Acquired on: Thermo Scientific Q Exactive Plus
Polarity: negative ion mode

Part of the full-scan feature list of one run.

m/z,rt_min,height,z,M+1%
870.2230,13.67,1.8e5,1,31
469.2264,13.67,3.3e5,1,28
347.2591,13.68,3.0e5,1,25
271.2280,13.68,1.4e5,-,-
917.2480,13.70,2.9e5,1,31
956.2430,13.70,1.7e5,1,34
934.2392,13.70,1.2e5,1,34
645.3254,13.70,1.9e5,-,-
495.2793,13.70,1.2e5,1,33
1020.2581,13.71,9.3e4,1,44
998.2364,13.71,9.0e4,1,36
462.2989,13.72,8.8e5,1,25
295.2278,13.72,8.3e5,1,18
475.3427,13.72,1.9e5,1,34
981.2455,13.72,1.9e5,1,35
346.2387,13.73,3.8e5,1,21
375.2540,13.73,1.3e5,1,25
165.0409,13.74,3.6e5,-,-
399.2540,13.74,1.7e5,1,27
312.2546,13.75,3.5e5,1,18
257.2124,13.75,3.3e5,1,15
287.9715,13.75,2.1e5,1,8
269.2124,13.75,1.3e5,1,15
84.0090,13.76,6.9e5,-,-
151.9965,13.76,3.0e5,1,4
180.9733,13.76,2.4e5,-,-
152.9781,13.76,2.1e5,-,-
173.9785,13.76,1.6e5,-,-
1045.2605,13.76,1.4e5,1,44
326.9823,13.76,1.3e5,-,-
355.9585,13.76,1.2e5,-,-
891.2537,13.76,8.4e4,-,-
144.9234,13.77,6.0e5,-,-
219.9840,13.77,1.7e5,-,-
258.9949,13.77,1.1e5,-,-
1109.2544,13.77,1.1e5,1,36
283.2279,13.77,9.3e4,-,-
538.1787,13.77,7.7e4,1,35
955.2515,13.78,1.0e5,-,-
84.9907,13.80,8.6e5,1,1
144.9234,13.80,8.3e5,1,1
169.0255,13.80,5.5e5,1,6
367.1091,13.80,3.2e5,1,22
248.9606,13.80,2.4e5,1,6
432.2787,13.80,2.3e5,1,26
541.3205,13.80,2.0e5,1,29
299.0956,13.80,2.0e5,-,-
328.0984,13.80,1.6e5,1,15
318.0695,13.80,1.6e5,-,-
482.2705,13.80,1.5e5,-,-
80.0118,13.80,1.3e5,-,-
316.9475,13.80,1.2e5,-,-
562.3748,13.80,8.4e4,1,39
191.0075,13.81,5.9e5,-,-
537.3280,13.83,3.1e5,1,28
317.2333,13.83,2.2e5,1,20
576.3388,13.83,1.4e5,1,32
325.1995,13.83,1.4e5,-,-
361.2596,13.85,3.5e5,1,20
537.3624,13.85,8.1e4,-,-
656.2506,13.86,7.9e5,1,53
301.1660,13.86,6.5e5,1,15
342.2651,13.86,4.6e5,1,19
450.2992,13.86,3.8e5,1,25
337.1429,13.86,3.6e5,1,16
183.9344,13.86,3.5e5,-,-
405.2857,13.86,3.5e5,1,22
449.3121,13.86,2.3e5,-,-
384.0885,13.86,9.6e4,-,-
401.0910,13.86,9.0e4,-,-
298.2389,13.86,8.7e4,-,-
475.0705,13.86,8.4e4,-,-
853.2320,13.87,1.0e5,1,34
249.1497,13.87,1.0e5,-,-
917.2482,13.87,9.8e4,1,34
560.3592,13.89,3.1e5,1,35
543.3309,13.89,2.7e5,1,36
582.3414,13.89,1.7e5,1,27
298.0057,13.89,1.6e5,1,12
981.2454,13.89,9.6e4,-,-
446.3276,13.89,2.2e5,1,30
462.1807,13.89,2.0e5,1,27
251.9481,13.89,1.6e5,-,-
173.9262,13.89,9.0e4,-,-
423.1698,13.89,7.9e4,-,-
353.2123,13.92,8.6e5,1,23
493.3532,13.92,2.2e5,1,32
356.1865,13.92,2.1e5,-,-
447.3480,13.92,1.3e5,-,-
112.9878,13.92,8.9e4,-,-
406.2574,13.93,4.3e5,-,-
145.9236,13.93,1.2e5,-,-
569.3325,13.93,1.1e5,-,-
677.5237,13.93,9.0e4,-,-
333.2208,13.93,8.4e4,-,-
412.3432,13.93,3.7e5,-,-
362.2550,13.93,3.0e5,-,-
398.1766,13.93,1.3e5,-,-
453.2619,13.93,1.2e5,-,-
740.5235,13.93,1.0e5,-,-
118.9268,13.93,1.0e5,-,-
365.2698,13.93,7.9e4,-,-
384.2755,13.95,6.8e5,1,27
392.2475,13.95,3.6e5,1,18
689.4942,13.95,3.2e5,1,43
413.0942,13.95,2.3e5,-,-
525.3071,13.95,2.2e5,1,27
382.1811,13.95,2.1e5,-,-
440.1868,13.95,2.1e5,1,30
715.5108,13.95,1.7e5,-,-
97.4395,13.95,1.6e5,-,-
943.7916,13.95,1.3e5,1,71
291.2000,13.95,1.3e5,-,-
653.4428,13.95,1.1e5,-,-
489.3218,13.95,1.1e5,-,-
443.3165,13.95,9.2e4,-,-
421.2962,13.95,8.7e4,-,-
505.2241,13.96,6.4e5,1,24
357.2183,13.96,1.7e5,-,-
384.2364,13.96,1.0e5,-,-
435.2339,13.97,3.1e5,1,25
474.2451,13.97,2.4e5,1,25
407.2612,13.97,9.5e4,-,-
108.0066,13.97,9.2e4,-,-
474.2861,13.98,5.8e5,1,28
481.2808,13.98,3.2e5,1,22
496.2681,13.98,2.5e5,1,27
146.9659,13.98,1.4e5,-,-
518.3123,13.98,1.4e5,1,43
537.3274,13.98,1.0e5,1,34
711.5181,13.98,1.0e5,-,-
425.2465,13.98,8.7e4,-,-
457.2573,13.99,2.4e5,1,31
479.3376,13.99,2.0e5,1,31
269.2126,13.99,7.9e4,-,-
437.2544,14.01,3.6e5,1,26
283.2279,14.01,2.4e5,1,18
507.3692,14.01,1.6e5,1,30
309.1742,14.03,7.0e5,1,15
407.2915,14.03,6.6e5,1,22
358.2519,14.03,2.9e5,1,22
146.9386,14.03,1.2e5,-,-
385.2704,14.03,1.1e5,-,-
480.3094,14.03,1.0e5,1,16
523.3640,14.05,2.0e5,1,33
451.3277,14.06,2.5e5,1,23
365.2310,14.07,1.6e5,-,-
343.2491,14.07,1.5e5,-,-
393.2285,14.09,3.2e5,1,23
372.2756,14.09,3.0e5,1,22
411.2865,14.09,1.2e5,1,31
339.2153,14.10,1.3e5,-,-
479.2836,14.10,9.7e4,1,30
84.0090,14.12,8.5e5,-,-
180.9732,14.13,2.0e5,-,-
151.9965,14.14,3.1e5,1,5
173.9785,14.14,1.9e5,-,-
326.9823,14.14,1.4e5,1,10
355.9584,14.14,1.0e5,1,8
386.2370,14.14,1.0e5,1,25
316.9474,14.14,9.2e4,-,-
84.9907,14.15,8.3e5,-,-
190.9285,14.15,2.5e5,-,-
152.9781,14.15,2.2e5,-,-
287.9714,14.15,2.0e5,1,7
248.9606,14.15,1.9e5,1,5
219.9840,14.15,1.7e5,1,6
212.9372,14.15,1.4e5,-,-
258.9949,14.15,1.3e5,-,-
185.9496,14.15,1.1e5,-,-
365.9931,14.15,8.3e4,1,13
173.9262,14.15,8.0e4,-,-
220.9656,14.15,7.7e4,-,-
220.1469,14.16,5.0e5,1,14
349.2020,14.16,4.8e5,1,20
375.2753,14.16,1.0e5,-,-
378.2261,14.17,3.0e5,1,22
447.0640,14.17,2.9e5,1,33
607.3855,14.17,2.5e5,1,42
407.2027,14.17,1.3e5,-,-
491.3378,14.17,1.1e5,1,29
372.2755,14.17,1.0e5,1,24
419.3014,14.17,9.0e4,-,-
339.2152,14.19,6.6e5,1,19
356.2443,14.19,1.7e5,1,24
317.2333,14.19,9.3e4,-,-
356.2807,14.19,9.2e4,-,-
507.3690,14.20,8.3e5,1,34
373.1631,14.20,7.2e5,1,21
461.3635,14.20,4.6e5,1,33
412.1740,14.20,3.1e5,1,22
106.0410,14.20,1.4e5,-,-
653.3750,14.20,1.4e5,1,33
351.1813,14.20,1.2e5,-,-
546.3799,14.20,1.1e5,1,37
441.1506,14.21,1.1e5,-,-
477.3432,14.23,4.6e5,1,27
516.3541,14.23,1.7e5,1,27
582.3469,14.23,1.0e5,-,-
325.2747,14.23,1.0e5,1,22
